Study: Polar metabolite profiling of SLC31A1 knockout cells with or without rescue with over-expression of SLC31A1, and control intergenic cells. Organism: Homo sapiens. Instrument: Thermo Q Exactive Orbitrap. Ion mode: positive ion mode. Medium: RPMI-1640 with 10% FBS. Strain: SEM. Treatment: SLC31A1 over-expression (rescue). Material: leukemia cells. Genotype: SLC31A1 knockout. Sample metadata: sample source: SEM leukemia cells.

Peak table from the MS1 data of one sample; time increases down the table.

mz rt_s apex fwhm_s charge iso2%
722.671 1095 2.5e5 10 - -
656.698 1095 2.2e5 8 - -
552.733 1095 2.2e5 13 - -
536.760 1095 2.0e5 8 - -
388.804 1096 3.7e6 11 1 23
510.742 1096 1.2e6 11 - -
450.804 1096 9.7e5 11 - -
446.768 1096 4.3e5 11 - -
160.894 1096 4.2e5 11 - -
632.680 1096 4.2e5 8 - -
512.740 1096 4.1e5 11 - -
362.824 1096 3.8e5 10 - -
594.725 1096 3.6e5 10 - -
534.786 1096 3.6e5 10 - -
368.820 1096 3.0e5 13 - -
574.806 1096 3.0e5 11 - -
572.743 1096 2.8e5 10 - -
242.884 1096 2.3e5 13 - -
596.787 1096 2.1e5 10 - -
444.770 1098 1.5e6 11 - -
366.822 1098 1.2e6 13 - -
80.954 1098 7.8e5 19 - -
406.776 1098 6.0e5 13 - -
488.760 1098 4.8e5 11 - -
344.840 1098 4.7e5 14 - -
528.779 1098 4.0e5 10 - -
244.884 1098 3.9e5 14 - -
444.795 1098 3.1e5 15 - -
428.821 1098 3.1e5 13 - -
566.708 1098 3.0e5 11 - -
610.699 1098 2.8e5 8 - -
550.760 1098 2.4e5 13 - -
628.734 1098 2.3e5 10 - -
648.654 1098 2.1e5 11 - -
338.806 1100 3.2e6 13 1 29
404.778 1100 2.0e6 13 - -
382.796 1100 1.1e6 13 - -
420.752 1100 9.8e5 15 - -
218.866 1100 8.8e5 16 - -
526.716 1100 8.4e5 11 - -
460.744 1100 6.9e5 13 - -
466.778 1100 6.2e5 11 - -
260.858 1100 6.2e5 16 - -
160.895 1100 4.2e5 15 - -
542.690 1100 4.2e5 15 - -
504.735 1100 3.6e5 13 - -
384.794 1100 3.5e5 11 - -
164.898 1100 3.3e5 16 - -
256.860 1100 3.2e5 13 - -
588.716 1100 2.7e5 11 - -
528.715 1100 2.5e5 13 - -
590.779 1100 2.5e5 10 - -
262.856 1100 2.0e5 11 - -
216.868 1101 3.7e6 15 - -
354.780 1101 1.1e6 15 - -
356.778 1101 4.0e5 13 - -
482.752 1101 3.9e5 11 - -
422.750 1101 3.6e5 13 - -
138.919 1101 2.7e5 21 - -
462.742 1101 2.7e5 11 - -
79.990 1101 2.6e5 26 - -
566.734 1101 2.4e5 10 - -
234.840 1101 2.3e5 13 - -
544.688 1101 2.0e5 8 - -
276.832 1103 4.5e5 13 - -
360.814 1103 3.3e5 13 - -
476.718 1103 2.9e5 15 - -
544.753 1103 2.5e5 11 - -
520.709 1103 2.3e5 11 - -
376.788 1103 2.1e5 13 - -
96.928 1105 1.9e6 19 - -
314.787 1105 9.7e5 15 - -
232.842 1105 6.9e5 15 - -
398.770 1105 4.8e5 15 - -
180.871 1105 3.9e5 18 - -
316.785 1105 3.1e5 13 - -
436.726 1105 3.0e5 15 - -
210.089 1106 5.9e5 41 1 -
277.095 1108 3.0e5 37 - -
250.892 1113 2.1e6 7 - -
290.884 1113 1.4e6 7 - -
234.918 1113 8.4e5 11 - -
168.946 1113 6.3e5 7 - -
372.830 1113 5.4e5 7 - -
412.823 1113 3.3e5 8 - -
132.102 1114 1.8e6 10 - -
132.102 1124 2.3e6 10 - -
494.768 1124 2.1e5 13 - -
113.107 1129 3.4e6 52 - -
87.092 1129 2.4e6 114 - -
88.076 1129 1.4e6 70 - -
250.892 1129 6.3e5 30 - -
290.884 1129 5.1e5 33 - -
372.830 1129 2.8e5 20 - -
412.823 1129 2.8e5 18 - -
356.856 1131 2.9e5 30 - -
123.040 1147 8.2e5 48 1 -
340.882 1147 2.2e5 39 - -
132.102 1149 3.0e6 28 - -
113.107 1154 3.2e6 49 - -
129.139 1155 2.9e6 72 - -
343.145 1160 3.1e5 33 2 -
89.107 1162 1.9e6 8 - -
89.107 1167 1.9e6 25 - -
118.061 1167 4.0e5 41 - -
132.102 1170 3.5e6 18 - -
83.060 1178 1.1e6 20 - -
